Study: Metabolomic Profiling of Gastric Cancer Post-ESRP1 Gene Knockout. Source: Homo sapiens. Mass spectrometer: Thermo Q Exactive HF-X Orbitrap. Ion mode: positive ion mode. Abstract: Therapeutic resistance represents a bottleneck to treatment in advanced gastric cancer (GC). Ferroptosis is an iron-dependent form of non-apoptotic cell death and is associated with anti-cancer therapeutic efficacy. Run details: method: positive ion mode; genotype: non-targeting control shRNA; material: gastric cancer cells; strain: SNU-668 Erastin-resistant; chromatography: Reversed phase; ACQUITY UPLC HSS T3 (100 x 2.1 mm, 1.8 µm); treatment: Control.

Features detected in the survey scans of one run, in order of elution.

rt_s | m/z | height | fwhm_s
67 | 133.0991 | 2.4e6 | 3
68 | 87.1004 | 9.7e6 | 2
68 | 86.0940 | 1.2e6 | 7
69 | 132.1291 | 4.4e6 | 5
70 | 118.0864 | 5.9e6 | 3
70 | 86.0997 | 1.3e6 | 7
70 | 134.1060 | 3.0e6 | 16
71 | 233.1126 | 1.6e6 | 11
71 | 132.1150 | 1.3e6 | 5
71 | 218.0869 | 7.4e5 | 14
71 | 132.1301 | 4.6e6 | 4
71 | 132.1079 | 4.5e6 | 10
71 | 132.0904 | 1.9e6 | 13
71 | 132.1111 | 1.5e6 | 6
72 | 154.0836 | 5.9e6 | 9
72 | 176.0655 | 2.7e6 | 6
72 | 133.0991 | 2.5e6 | 5
72 | 192.0394 | 1.2e6 | 7
72 | 135.0028 | 1.0e6 | 12
72 | 170.0575 | 9.1e5 | 9
72 | 128.0192 | 8.6e6 | 12
73 | 119.0855 | 3.4e6 | 6
73 | 200.0763 | 9.7e5 | 13
73 | 303.1655 | 7.7e5 | 7
74 | 132.1090 | 2.8e6 | 7
75 | 88.0761 | 5.6e6 | 3
76 | 102.0916 | 5.3e6 | 4
77 | 128.0192 | 8.8e6 | 5
77 | 88.0761 | 5.5e6 | 2
77 | 80.9483 | 9.8e5 | 15
77 | 194.1173 | 2.0e6 | 8
77 | 119.0856 | 3.5e6 | 8
78 | 184.9693 | 1.2e6 | 31
78 | 118.0864 | 8.0e6 | 68
78 | 103.1120 | 5.7e6 | 3
78 | 73.0473 | 4.4e6 | 10
79 | 82.0656 | 8.4e6 | 3
80 | 216.6171 | 2.0e6 | 3
80 | 314.1704 | 9.3e5 | 2
80 | 291.6217 | 9.1e5 | 2
80 | 213.1230 | 7.5e5 | 4
80 | 84.0782 | 7.4e5 | 3
80 | 333.1760 | 7.0e5 | 3
80 | 162.0582 | 1.0e7 | 3
80 | 189.1231 | 1.0e7 | 3
80 | 152.0566 | 9.6e6 | 3
80 | 348.0695 | 8.3e6 | 3
80 | 218.1384 | 6.5e6 | 3
80 | 103.1120 | 6.5e6 | 2
80 | 559.1499 | 4.1e6 | 2
80 | 268.1035 | 3.4e6 | 3
80 | 284.0984 | 3.2e6 | 3
80 | 265.0848 | 3.2e6 | 2
80 | 138.0427 | 2.9e6 | 3
80 | 364.0644 | 2.7e6 | 3
80 | 537.1679 | 2.3e6 | 2
80 | 361.1709 | 2.2e6 | 3
80 | 575.1239 | 2.2e6 | 2
80 | 203.1388 | 1.9e6 | 2
80 | 327.1655 | 1.8e6 | 2
80 | 127.0502 | 1.7e6 | 4
80 | 215.1389 | 1.7e6 | 2
80 | 270.1443 | 1.6e6 | 3
80 | 136.0617 | 1.5e6 | 4
80 | 370.0514 | 1.3e6 | 3
80 | 316.1860 | 1.3e6 | 3
80 | 119.0353 | 1.3e6 | 2
80 | 375.1866 | 1.2e6 | 3
80 | 184.6181 | 1.1e6 | 2
80 | 239.1021 | 1.1e6 | 3
80 | 110.0351 | 1.1e6 | 3
80 | 112.0507 | 9.9e5 | 3
80 | 261.1440 | 9.3e5 | 4
80 | 262.1643 | 9.2e5 | 3
80 | 304.1497 | 9.1e5 | 3
80 | 226.1545 | 8.5e5 | 3
80 | 286.1867 | 8.2e5 | 2
80 | 280.1286 | 8.0e5 | 2
80 | 322.0542 | 7.9e5 | 4
80 | 159.1126 | 7.7e5 | 1
80 | 223.6337 | 7.6e5 | 3
80 | 386.0463 | 7.1e5 | 4
80 | 410.1660 | 7.1e5 | 2
81 | 310.1754 | 5.2e6 | 6
81 | 105.0035 | 3.8e6 | 17
81 | 173.0782 | 1.6e6 | 3
81 | 334.1602 | 1.1e6 | 3
82 | 98.9845 | 1.0e7 | 25
82 | 114.0735 | 7.2e6 | 4
82 | 114.0915 | 3.4e6 | 4
82 | 464.0803 | 2.4e6 | 4
82 | 231.6311 | 1.6e6 | 4
82 | 291.0492 | 8.9e5 | 4
82 | 214.6340 | 8.6e5 | 4
83 | 120.0656 | 2.3e6 | 27
83 | 86.0968 | 9.4e6 | 12
84 | 132.0767 | 3.3e6 | 11
84 | 82.0656 | 1.0e7 | 4
84 | 88.0761 | 6.7e6 | 4
84 | 254.1606 | 2.9e6 | 8
86 | 128.0193 | 9.8e6 | 4
86 | 110.0088 | 4.1e6 | 41
86 | 88.0761 | 6.2e6 | 3
86 | 147.0500 | 4.7e6 | 8
86 | 114.0915 | 3.7e6 | 5
87 | 114.0735 | 6.6e6 | 4
87 | 164.0738 | 2.0e6 | 4
87 | 103.1120 | 1.0e7 | 49
87 | 102.0916 | 5.4e6 | 8
87 | 401.2133 | 9.7e5 | 7
87 | 217.1541 | 7.8e5 | 6
88 | 114.0915 | 3.8e6 | 2
88 | 79.0758 | 2.0e6 | 18
88 | 88.0761 | 6.6e6 | 5
90 | 82.0656 | 9.3e6 | 4
90 | 83.0860 | 3.5e6 | 15
90 | 114.0735 | 6.9e6 | 2
91 | 105.0035 | 6.5e6 | 10
91 | 84.0961 | 7.5e5 | 7
92 | 73.0473 | 5.1e6 | 23
92 | 124.1059 | 3.9e6 | 7
92 | 119.0856 | 3.7e6 | 10
92 | 73.0653 | 3.6e6 | 19
92 | 107.0795 | 2.3e6 | 7
92 | 102.9705 | 9.5e5 | 27
92 | 182.1035 | 7.5e5 | 14
92 | 153.0405 | 3.0e6 | 9
92 | 84.9601 | 1.3e6 | 57
92 | 307.0641 | 8.8e5 | 8
92 | 215.1638 | 8.5e5 | 91
92 | 84.0841 | 7.6e5 | 10
93 | 128.0193 | 1.1e7 | 4
93 | 91.0577 | 8.1e6 | 35
93 | 110.0089 | 4.5e6 | 8
93 | 81.0703 | 2.3e6 | 67
93 | 134.0447 | 1.8e6 | 20
93 | 323.0380 | 1.2e6 | 9
93 | 251.6649 | 1.2e6 | 6
94 | 103.0545 | 6.7e6 | 6
94 | 85.1016 | 1.4e6 | 24
94 | 285.0822 | 1.1e6 | 8
94 | 106.0732 | 4.5e6 | 3
94 | 83.0860 | 3.4e6 | 43
95 | 82.0655 | 1.0e7 | 2
95 | 297.1074 | 1.6e6 | 7
95 | 135.0740 | 2.6e6 | 3
95 | 105.0670 | 1.3e6 | 3
95 | 125.1056 | 8.7e5 | 2
95 | 75.0445 | 7.3e5 | 51
96 | 82.0655 | 1.1e7 | 7
96 | 85.0845 | 6.6e6 | 33
96 | 112.0806 | 2.9e6 | 3
96 | 199.1689 | 2.4e6 | 264
96 | 132.0767 | 2.3e6 | 11
96 | 271.0740 | 2.3e6 | 14
96 | 136.9530 | 7.2e5 | 20
96 | 95.0494 | 5.4e6 | 3
96 | 95.0796 | 1.1e6 | 3
96 | 165.0606 | 1.0e6 | 48
97 | 98.0681 | 2.7e6 | 3
97 | 99.0745 | 1.3e6 | 6
97 | 126.1092 | 9.6e5 | 7
97 | 106.0732 | 1.1e7 | 3
97 | 135.0740 | 3.9e6 | 2
97 | 97.0620 | 2.5e6 | 7
97 | 239.0920 | 1.2e6 | 8
97 | 355.0690 | 1.0e6 | 68
97 | 99.0443 | 7.8e5 | 25
98 | 108.0858 | 4.4e6 | 8
98 | 209.0731 | 2.6e6 | 8
98 | 105.0670 | 2.5e6 | 2
98 | 172.1142 | 2.2e6 | 6
98 | 111.0744 | 2.0e6 | 8
98 | 307.1553 | 1.4e6 | 7
98 | 134.0679 | 1.3e6 | 7
98 | 153.0846 | 1.3e6 | 8
98 | 95.0859 | 1.1e6 | 91
98 | 214.0584 | 1.0e6 | 10
98 | 96.0861 | 7.8e5 | 7
98 | 110.1014 | 7.4e5 | 9
98 | 193.0993 | 7.3e6 | 8
98 | 94.0734 | 1.3e6 | 8
98 | 215.0811 | 1.2e6 | 9
98 | 136.0804 | 1.1e6 | 8
98 | 98.1015 | 7.5e5 | 7
99 | 82.0655 | 1.0e7 | 7
99 | 135.0741 | 3.6e6 | 4
99 | 98.0682 | 3.0e6 | 5
99 | 154.0908 | 2.9e6 | 8
99 | 123.0996 | 1.2e6 | 8
99 | 159.9689 | 1.2e6 | 37
99 | 97.0953 | 8.9e5 | 7
99 | 96.0557 | 8.3e5 | 6
99 | 170.1111 | 1.1e7 | 8
99 | 166.0926 | 4.5e6 | 8
99 | 166.1272 | 2.7e6 | 4
99 | 120.0853 | 2.5e6 | 7
99 | 105.0670 | 2.3e6 | 4
99 | 179.1064 | 9.4e5 | 45
99 | 80.0580 | 8.0e5 | 8
